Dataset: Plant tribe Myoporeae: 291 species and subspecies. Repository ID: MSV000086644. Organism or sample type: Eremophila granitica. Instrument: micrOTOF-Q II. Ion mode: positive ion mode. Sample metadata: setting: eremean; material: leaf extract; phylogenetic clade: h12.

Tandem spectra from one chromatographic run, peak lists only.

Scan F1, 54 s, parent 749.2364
[195.0652, 100]  [213.0748, 90]  [177.0543, 12]  [214.0789, 11]
[196.0685, 11]  [149.0602, 8]  [167.0706, 8]  [163.0594, 5]
[357.1136, 5]  [325.1047, 4]  [215.0846, 2]  [375.1235, 2]
[339.1149, 2]  [358.1322, 2]  [376.1295, 1]  [121.0678, 1]
[179.0671, 1]  [85.0291, 1]

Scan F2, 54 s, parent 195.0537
[121.0648, 100]  [91.0538, 58]  [77.0382, 55]  [93.0703, 31]
[149.0609, 27]  [103.0545, 23]  [81.0706, 16]  [79.0530, 13]
[81.0329, 12]  [105.0477, 10]  [122.0686, 8]  [131.0478, 8]
[71.0111, 5]  [95.0483, 5]  [150.0671, 5]  [78.0392, 5]
[104.0525, 3]  [132.0487, 3]

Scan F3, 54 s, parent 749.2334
[195.0652, 100]  [213.0762, 84]  [196.0694, 12]  [177.0551, 11]
[214.0764, 9]  [149.0602, 9]  [167.0698, 6]  [357.1149, 4]
[163.0606, 4]  [375.1291, 4]  [197.0785, 3]  [215.0836, 2]
[325.1088, 2]  [339.1054, 2]  [179.0701, 2]  [178.0569, 1]
[358.1250, 1]  [150.0616, 1]

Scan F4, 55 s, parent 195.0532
[121.0644, 100]  [91.0535, 53]  [77.0380, 39]  [93.0716, 39]
[103.0533, 23]  [149.0622, 23]  [81.0327, 11]  [105.0691, 10]
[79.0556, 10]  [81.0690, 9]  [122.0687, 9]  [131.0506, 9]
[95.0493, 7]  [94.0726, 6]  [71.0112, 5]  [132.0487, 5]
[150.0612, 4]  [105.0449, 4]

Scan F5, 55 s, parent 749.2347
[195.0652, 100]  [213.0751, 76]  [214.0777, 11]  [196.0684, 10]
[177.0547, 9]  [149.0587, 8]  [167.0710, 5]  [357.1167, 4]
[375.1274, 3]  [339.1080, 3]  [163.0608, 2]  [197.0804, 2]
[215.0805, 2]  [325.1140, 2]  [179.0698, 1]  [376.1407, 1]
[121.0600, 1]  [145.0510, 1]

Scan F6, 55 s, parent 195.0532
[121.0646, 100]  [91.0540, 55]  [77.0380, 55]  [93.0704, 43]
[149.0587, 29]  [103.0546, 22]  [81.0706, 16]  [79.0516, 15]
[81.0367, 7]  [131.0491, 6]  [105.0440, 6]  [69.0318, 5]
[107.0509, 5]  [122.0688, 5]  [95.0477, 5]  [92.0616, 5]
[105.0712, 5]  [133.0669, 4]

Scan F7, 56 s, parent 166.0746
[120.0810, 100]  [103.0542, 62]  [77.0371, 32]  [91.0522, 28]
[93.0696, 12]  [121.0647, 11]  [79.0587, 8]  [104.0580, 6]
[90.0417, 3]

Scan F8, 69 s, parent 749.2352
[195.0656, 100]  [213.0751, 96]  [177.0529, 20]  [214.0798, 13]
[149.0597, 13]  [196.0713, 13]  [357.1131, 8]  [163.0602, 5]
[167.0678, 4]  [339.1011, 4]

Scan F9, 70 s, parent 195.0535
[121.0651, 100]  [91.0543, 59]  [77.0389, 34]  [93.0696, 30]
[149.0558, 25]  [103.0533, 17]  [81.0679, 14]  [81.0335, 9]
[79.0534, 8]  [68.9976, 7]  [105.0448, 6]  [94.0703, 6]
[105.0716, 6]  [131.0609, 5]  [177.0627, 5]  [95.0472, 5]
[107.0514, 5]

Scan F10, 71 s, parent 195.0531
[121.0645, 100]  [77.0380, 52]  [91.0555, 42]  [93.0701, 34]
[103.0541, 29]  [149.0569, 17]  [81.0714, 10]  [79.0556, 10]
[122.0703, 8]  [95.0478, 8]  [107.0511, 7]  [81.0333, 7]
[105.0796, 7]  [123.0754, 7]  [150.0590, 6]  [92.0540, 6]
[151.0396, 5]  [131.0509, 5]

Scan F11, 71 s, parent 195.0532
[121.0648, 100]  [91.0540, 52]  [77.0389, 49]  [93.0695, 36]
[149.0602, 18]  [103.0546, 14]  [122.0655, 13]  [81.0323, 9]
[81.0708, 8]  [82.0720, 5]  [79.0525, 5]  [95.0503, 5]
[159.0510, 4]  [78.0443, 4]  [105.0506, 4]  [104.0595, 3]
[95.0082, 3]  [131.0485, 3]

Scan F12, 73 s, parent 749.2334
[195.0647, 100]  [213.0759, 90]  [177.0561, 13]  [196.0666, 13]
[149.0603, 8]  [214.0796, 7]  [167.0725, 6]  [357.1150, 5]
[163.0581, 3]  [339.1025, 3]  [375.1315, 3]  [325.1116, 2]
[145.0564, 2]  [358.1159, 1]  [215.0750, 1]  [178.0538, 1]
[197.0775, 1]  [376.1379, 1]

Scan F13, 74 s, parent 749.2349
[195.0649, 100]  [213.0755, 86]  [196.0692, 11]  [177.0537, 10]
[214.0782, 9]  [149.0600, 7]  [167.0696, 6]  [357.1179, 5]
[163.0602, 4]  [325.1195, 3]  [375.1311, 2]  [339.1088, 2]
[178.0557, 1]  [121.0641, 1]  [376.1436, 1]

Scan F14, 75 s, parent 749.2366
[195.0650, 100]  [213.0752, 86]  [177.0544, 11]  [196.0679, 11]
[214.0791, 8]  [149.0591, 7]  [167.0700, 6]  [357.1173, 4]
[375.1270, 3]  [325.1113, 3]  [163.0605, 3]  [339.1062, 2]
[121.0657, 2]  [145.0446, 1]  [197.0697, 1]

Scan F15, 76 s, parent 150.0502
[77.0379, 100]  [91.0547, 53]  [78.0434, 21]  [103.0530, 19]
[81.0320, 14]  [121.0647, 13]  [92.0583, 10]  [65.0405, 9]
[106.0460, 8]  [53.0390, 7]  [95.0445, 7]  [105.0466, 7]
[93.0723, 6]  [79.0551, 6]  [107.0488, 6]  [102.0494, 4]

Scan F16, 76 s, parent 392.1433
[149.0589, 100]  [177.0555, 93]  [195.0645, 60]  [121.0646, 24]
[167.0685, 21]  [196.0651, 16]  [150.0649, 16]  [85.0297, 10]
[131.0464, 7]  [178.0593, 6]  [213.0706, 5]  [93.0660, 4]
[159.0546, 4]

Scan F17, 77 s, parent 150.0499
[77.0379, 100]  [91.0552, 52]  [121.0644, 25]  [93.0695, 22]
[78.0451, 13]  [81.0317, 13]  [95.0489, 11]  [81.0685, 11]
[105.0382, 8]  [103.0566, 8]  [65.0406, 6]  [79.0517, 6]
[92.0561, 5]

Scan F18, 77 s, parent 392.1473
[149.0594, 100]  [177.0554, 59]  [195.0641, 47]  [167.0690, 14]
[121.0644, 13]  [150.0648, 12]  [85.0299, 9]  [178.0545, 8]
[196.0687, 8]  [122.0657, 7]  [213.0843, 5]  [81.0354, 4]
[151.0625, 4]  [93.0690, 4]  [179.0692, 4]  [159.0471, 4]
[167.1989, 3]  [97.0338, 3]

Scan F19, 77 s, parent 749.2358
[195.0656, 100]  [213.0756, 90]  [177.0536, 14]  [196.0698, 11]
[214.0800, 9]  [149.0599, 7]  [167.0686, 7]  [357.1155, 4]
[339.1042, 3]  [163.0626, 2]  [375.1262, 2]  [197.0721, 2]
[325.1143, 2]  [145.0489, 2]  [215.0830, 1]  [178.0580, 1]
[150.0614, 1]  [127.0397, 1]

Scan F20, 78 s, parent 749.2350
[195.0644, 100]  [213.0750, 95]  [177.0544, 11]  [196.0692, 9]
[149.0583, 8]  [167.0684, 7]  [214.0785, 7]  [357.1187, 5]
[163.0593, 4]  [339.1060, 3]  [375.1290, 3]  [325.1131, 2]
[145.0495, 2]  [197.0752, 1]  [178.0555, 1]  [168.0682, 1]
[358.1204, 1]

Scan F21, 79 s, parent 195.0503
[121.0644, 100]  [91.0540, 43]  [77.0381, 43]  [93.0700, 34]
[103.0543, 28]  [149.0593, 27]  [122.0666, 11]  [95.0517, 9]
[81.0710, 8]  [79.0524, 8]  [81.0348, 7]  [105.0696, 5]
[107.0483, 5]  [104.0635, 4]  [78.0490, 4]  [94.0743, 4]
[92.0548, 4]  [131.0482, 4]

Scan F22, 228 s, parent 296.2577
[180.1756, 100]  [100.0760, 54]  [155.1165, 22]  [171.1523, 9]
[208.1749, 8]  [181.1788, 8]  [225.1986, 7]  [279.2527, 6]
[72.0776, 6]  [70.0679, 5]  [110.0977, 5]

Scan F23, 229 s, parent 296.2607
[180.1744, 100]  [100.0774, 34]  [181.1754, 21]  [155.1174, 11]
[72.0819, 9]  [171.1521, 8]  [70.0654, 7]  [110.0947, 7]
[123.1034, 5]  [208.1842, 5]  [97.0729, 5]  [82.0770, 5]

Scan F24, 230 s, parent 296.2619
[180.1738, 100]  [100.0766, 53]  [181.1751, 18]  [171.1450, 10]
[110.0975, 10]  [155.1172, 9]  [208.1662, 8]  [101.0789, 7]
[69.0735, 5]  [70.0651, 5]  [181.1349, 4]

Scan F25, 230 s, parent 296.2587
[180.1767, 100]  [100.0737, 63]  [181.1774, 23]  [155.1191, 13]
[110.0964, 11]  [171.1495, 10]  [208.1706, 9]  [72.0817, 6]
[70.0685, 6]  [112.1119, 6]  [109.0885, 6]  [72.0417, 5]
[121.0624, 5]  [101.0756, 5]  [69.0709, 5]

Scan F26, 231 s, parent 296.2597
[180.1738, 100]  [100.0765, 46]  [181.1765, 23]  [110.0951, 16]
[155.1181, 13]  [171.1504, 12]  [72.0815, 10]  [70.0638, 9]
[279.2428, 8]  [208.1642, 8]  [172.1443, 6]  [169.2093, 5]

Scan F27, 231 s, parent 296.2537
[180.1730, 100]  [100.0770, 57]  [181.1765, 30]  [155.1179, 13]
[171.1457, 12]  [110.0957, 10]  [72.0818, 9]  [208.1744, 9]
[70.0673, 7]  [169.1357, 6]  [111.1009, 6]  [216.9875, 5]

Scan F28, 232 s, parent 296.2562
[180.1757, 100]  [100.0759, 33]  [181.1749, 18]  [208.1690, 17]
[110.0942, 10]  [171.1510, 10]  [182.1900, 9]  [155.1176, 9]
[72.0817, 8]  [84.0812, 6]  [209.1651, 6]  [69.0661, 5]
[169.1270, 5]  [69.0317, 4]  [84.8746, 4]

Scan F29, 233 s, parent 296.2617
[180.1750, 100]  [100.0771, 28]  [72.0829, 12]  [181.1769, 12]
[180.2177, 9]  [110.0983, 8]  [172.1473, 7]  [279.2560, 7]
[208.1679, 7]  [171.1508, 6]  [169.1304, 5]  [155.1217, 5]
[72.0423, 5]  [69.0672, 4]

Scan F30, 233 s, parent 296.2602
[180.1729, 100]  [100.0763, 41]  [155.1215, 11]  [208.1702, 10]
[181.1790, 10]  [110.1010, 7]  [72.0810, 7]  [171.1538, 6]
[127.0773, 4]  [123.1034, 4]

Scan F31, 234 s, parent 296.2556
[180.1746, 100]  [100.0759, 61]  [208.1685, 19]  [155.1175, 18]
[72.0807, 17]  [181.1753, 14]  [171.1459, 13]  [110.0955, 11]
[169.1319, 7]  [101.0894, 6]  [95.0424, 5]

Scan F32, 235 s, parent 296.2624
[180.1754, 100]  [100.0756, 46]  [110.0962, 15]  [155.1188, 15]
[171.1505, 12]  [181.1777, 11]  [208.1706, 8]  [70.0651, 7]
[72.0816, 5]  [84.0777, 5]

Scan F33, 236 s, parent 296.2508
[180.1716, 100]  [100.0758, 51]  [155.1174, 24]  [208.1680, 17]
[72.0784, 12]  [181.1756, 8]  [70.0624, 8]  [279.2268, 7]
[110.0976, 7]  [112.1098, 6]  [84.0806, 6]  [121.0609, 5]
[156.1156, 4]  [172.1538, 4]  [171.1608, 4]  [154.1653, 4]

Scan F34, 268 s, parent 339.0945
[177.0548, 100]  [145.0286, 22]  [178.0574, 10]  [69.0320, 10]
[181.0765, 8]  [211.1475, 8]  [179.0587, 8]  [146.0341, 8]
[117.0445, 6]  [207.0643, 6]  [93.0679, 6]  [97.0229, 5]

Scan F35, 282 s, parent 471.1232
[163.0404, 100]  [85.0304, 38]  [129.0529, 25]  [325.0966, 20]
[164.0434, 19]  [71.0489, 19]  [147.0615, 6]  [103.0371, 5]
[72.0513, 4]

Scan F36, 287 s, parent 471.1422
[163.0396, 100]  [85.0275, 41]  [71.0491, 34]  [129.0535, 19]
[164.0436, 15]  [325.0917, 12]  [147.0613, 7]  [165.0373, 5]
[131.0540, 4]  [130.0949, 3]  [182.0480, 3]  [145.0626, 3]
[326.1027, 3]  [189.0287, 3]

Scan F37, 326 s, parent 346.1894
[123.1162, 100]  [118.0692, 86]  [151.1121, 62]  [107.0856, 55]
[119.0709, 48]  [109.1008, 34]  [178.0901, 31]  [133.0985, 29]
[120.0787, 27]  [202.1014, 22]  [252.1297, 22]  [310.1673, 22]
[162.1004, 21]  [93.0577, 21]  [284.2686, 21]  [311.2062, 20]
[149.0913, 20]

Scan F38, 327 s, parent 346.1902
[118.0668, 100]  [123.1173, 80]  [107.0839, 68]  [119.0735, 53]
[160.0761, 44]  [328.1965, 42]  [162.0899, 36]  [282.1821, 29]
[151.1142, 28]  [284.1985, 28]  [109.1015, 25]  [329.1931, 24]
[92.0502, 23]  [169.1196, 23]  [310.1756, 21]  [302.2059, 18]
[158.0902, 18]  [93.0688, 18]

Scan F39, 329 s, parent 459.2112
[149.0963, 100]  [167.1079, 22]  [311.1513, 21]  [293.1401, 15]
[150.0965, 9]  [312.1885, 9]  [121.0987, 6]  [293.2035, 5]

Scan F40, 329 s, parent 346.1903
[118.0645, 100]  [328.1922, 68]  [123.1153, 65]  [107.0842, 53]
[119.0734, 45]  [160.0744, 41]  [284.2019, 32]  [162.0894, 30]
[151.1122, 22]  [178.0883, 21]  [282.1835, 20]  [329.1935, 19]
[310.1808, 18]  [158.0947, 17]  [276.1532, 17]  [93.0694, 17]
[109.0984, 16]  [224.1402, 15]

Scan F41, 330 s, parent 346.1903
[118.0647, 100]  [123.1174, 78]  [119.0722, 52]  [107.0853, 39]
[284.1977, 38]  [328.1916, 38]  [160.0755, 37]  [310.1816, 28]
[162.0934, 28]  [151.1094, 23]  [178.0896, 17]  [282.1850, 16]
[329.1915, 15]  [133.0981, 13]  [169.1221, 12]  [124.1190, 12]
[93.0719, 12]  [286.1867, 10]

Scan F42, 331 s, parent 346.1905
[118.0640, 100]  [123.1182, 59]  [119.0714, 48]  [328.1901, 44]
[160.0772, 37]  [107.0867, 35]  [284.2009, 29]  [162.0895, 21]
[282.1842, 18]  [93.0689, 18]  [169.1214, 17]  [178.0847, 16]
[109.1030, 15]  [151.1116, 15]  [310.1862, 14]  [158.0951, 12]
[106.0690, 9]  [286.1837, 9]

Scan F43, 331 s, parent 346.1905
[119.0713, 100]  [118.0644, 84]  [123.1172, 64]  [328.1923, 58]
[160.0738, 36]  [284.1984, 31]  [107.0866, 30]  [151.1117, 29]
[162.0928, 26]  [286.1737, 24]  [310.1872, 18]  [158.0962, 17]
[282.1784, 16]  [109.1004, 15]  [92.0531, 14]  [93.0698, 13]
[124.1181, 12]  [120.0780, 10]

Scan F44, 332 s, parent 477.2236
[163.0395, 100]  [149.0942, 72]  [167.1048, 36]  [311.1487, 23]
[325.0900, 22]  [293.1358, 10]  [329.1549, 10]  [81.0675, 10]
[181.0543, 9]  [97.0256, 9]  [150.1006, 8]  [164.0403, 7]
[312.1562, 6]  [93.0700, 6]  [163.1015, 5]  [321.0669, 5]
[181.0847, 5]  [326.1012, 5]

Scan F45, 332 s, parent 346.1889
[118.0649, 100]  [328.1864, 72]  [123.1173, 61]  [119.0719, 51]
[107.0874, 42]  [160.0780, 41]  [284.2021, 34]  [162.0948, 31]
[120.0802, 23]  [282.1815, 21]  [169.1212, 18]  [286.1852, 17]
[151.1134, 16]  [158.0994, 15]  [147.9922, 15]  [93.0664, 14]
[92.0491, 14]  [310.1786, 14]

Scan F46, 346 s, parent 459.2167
[149.0957, 100]  [167.1065, 28]  [311.1470, 20]  [293.1408, 17]
[150.0999, 15]  [121.1000, 9]  [312.1483, 5]  [131.0668, 5]
[293.2017, 4]  [113.0575, 4]  [127.0353, 3]  [168.1149, 3]
[85.0285, 3]  [109.0256, 3]  [177.1197, 3]  [151.1000, 3]
[339.0999, 3]  [79.0562, 2]

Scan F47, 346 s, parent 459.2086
[149.0960, 100]  [167.1068, 28]  [311.1444, 21]  [150.0963, 16]
[293.1396, 12]  [312.1517, 8]  [93.0691, 6]  [121.1029, 5]
[85.0276, 4]  [127.0375, 4]  [294.1357, 3]  [113.0666, 3]
[168.1110, 3]  [313.1522, 3]  [111.0426, 2]  [97.0295, 2]
[275.1098, 2]  [101.0613, 2]

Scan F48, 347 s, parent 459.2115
[149.0961, 100]  [311.1500, 27]  [167.1070, 25]  [150.0993, 10]
[293.1376, 8]  [312.1488, 6]  [121.1002, 6]  [127.0399, 4]
[145.0474, 4]  [93.0693, 3]  [85.0284, 3]  [168.1079, 3]
[131.0712, 2]  [113.0590, 2]  [79.0529, 2]  [313.1555, 2]
[177.0532, 2]  [97.0458, 2]

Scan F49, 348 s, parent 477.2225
[163.0392, 100]  [149.0956, 99]  [167.1077, 39]  [311.1525, 30]
[325.0937, 25]  [293.1341, 13]  [329.1620, 12]  [145.0489, 9]
[121.0988, 7]  [113.0575, 6]  [81.0697, 6]  [150.1022, 5]
[168.1081, 5]  [312.1487, 4]  [330.1679, 4]  [131.0647, 4]
[181.0547, 4]  [111.0429, 4]

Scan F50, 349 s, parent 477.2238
[149.0958, 100]  [163.0400, 81]  [311.1479, 45]  [167.1066, 42]
[325.0919, 20]  [293.1389, 11]  [329.1560, 11]  [81.0703, 10]
[150.0997, 10]  [312.1510, 10]  [121.1018, 8]  [164.0410, 6]
[97.0276, 5]  [294.1373, 5]  [127.0370, 4]  [85.0288, 4]
[330.1759, 4]  [113.0662, 4]

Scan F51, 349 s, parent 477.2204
[149.0975, 100]  [163.0394, 78]  [167.1078, 43]  [311.1472, 42]
[325.0896, 37]  [329.1595, 20]  [150.0989, 13]  [293.1402, 10]
[81.0719, 10]  [127.0403, 8]  [164.0418, 8]  [312.1573, 7]
[181.0486, 7]  [121.1003, 6]  [111.0462, 5]  [93.0727, 4]
[97.0272, 4]  [113.0589, 4]

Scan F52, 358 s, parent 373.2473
[301.2141, 100]  [149.1320, 69]  [107.0851, 67]  [319.2279, 59]
[121.1025, 56]  [133.1006, 53]  [175.1479, 49]  [173.1297, 46]
[135.1146, 46]  [283.2084, 44]  [255.2091, 43]  [95.0849, 42]
[123.1150, 41]  [163.1462, 40]  [149.0966, 38]  [147.1148, 36]
[93.0697, 36]  [81.0712, 35]

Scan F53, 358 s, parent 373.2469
[301.2156, 100]  [107.0864, 51]  [109.1016, 46]  [319.2255, 41]
[133.1016, 41]  [95.0863, 40]  [149.0965, 39]  [147.1171, 38]
[149.1308, 38]  [121.1004, 37]  [81.0695, 30]  [255.2124, 29]
[163.1482, 28]  [165.1253, 27]  [175.1465, 26]  [93.0705, 26]
[283.2064, 26]  [159.1174, 25]

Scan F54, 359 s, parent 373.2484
[301.2147, 100]  [95.0839, 74]  [319.2264, 70]  [121.1001, 52]
[107.0848, 51]  [147.1183, 51]  [133.1019, 49]  [109.1007, 41]
[119.0838, 40]  [135.1143, 39]  [175.1475, 39]  [123.1171, 34]
[163.1452, 34]  [97.1003, 32]  [255.2108, 32]  [149.1300, 31]
[149.0945, 31]  [159.1169, 30]

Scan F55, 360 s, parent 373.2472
[301.2160, 100]  [121.1013, 55]  [319.2255, 52]  [107.0847, 51]
[95.0846, 47]  [133.0999, 46]  [149.0938, 42]  [245.1494, 39]
[147.1165, 39]  [159.1181, 35]  [109.1006, 34]  [163.1478, 34]
[175.1476, 32]  [173.1327, 31]  [283.2080, 30]  [135.1172, 30]
[149.1341, 30]  [123.1183, 29]

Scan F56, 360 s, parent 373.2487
[301.2165, 100]  [121.1014, 43]  [107.0875, 41]  [95.0860, 37]
[319.2256, 35]  [283.2065, 35]  [163.1491, 33]  [255.2148, 33]
[109.1008, 31]  [147.1183, 27]  [149.1310, 25]  [81.0699, 25]
[161.1338, 25]  [133.1031, 24]  [175.1491, 21]  [149.0953, 21]
[173.1315, 20]  [119.0860, 20]

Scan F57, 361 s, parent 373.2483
[301.2146, 100]  [319.2254, 77]  [107.0861, 64]  [95.0858, 64]
[121.1017, 56]  [149.1333, 52]  [109.0998, 46]  [175.1463, 46]
[163.1492, 41]  [147.1156, 39]  [133.1021, 39]  [283.2034, 34]
[223.1318, 33]  [123.1160, 33]  [245.1523, 32]  [81.0706, 32]
[149.0932, 32]  [255.2067, 31]

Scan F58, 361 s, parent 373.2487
[301.2166, 100]  [319.2244, 52]  [107.0850, 48]  [121.1012, 47]
[147.1162, 43]  [109.1014, 42]  [95.0860, 40]  [149.0962, 39]
[133.1008, 39]  [199.1449, 36]  [173.1319, 35]  [175.1494, 33]
[161.1315, 31]  [213.1581, 29]  [255.2088, 29]  [159.1166, 28]
[165.1235, 28]  [93.0707, 28]

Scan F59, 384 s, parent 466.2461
[346.2025, 100]  [131.0749, 29]  [171.1660, 27]  [411.2375, 26]
[153.1234, 26]

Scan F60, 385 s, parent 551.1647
[177.0542, 100]  [339.1053, 18]  [178.0594, 18]  [321.1013, 7]
[145.0320, 4]  [321.2532, 3]  [303.0591, 3]  [179.0661, 3]
[322.0939, 3]  [121.0627, 2]  [303.2975, 2]  [325.0904, 2]
[195.0655, 2]
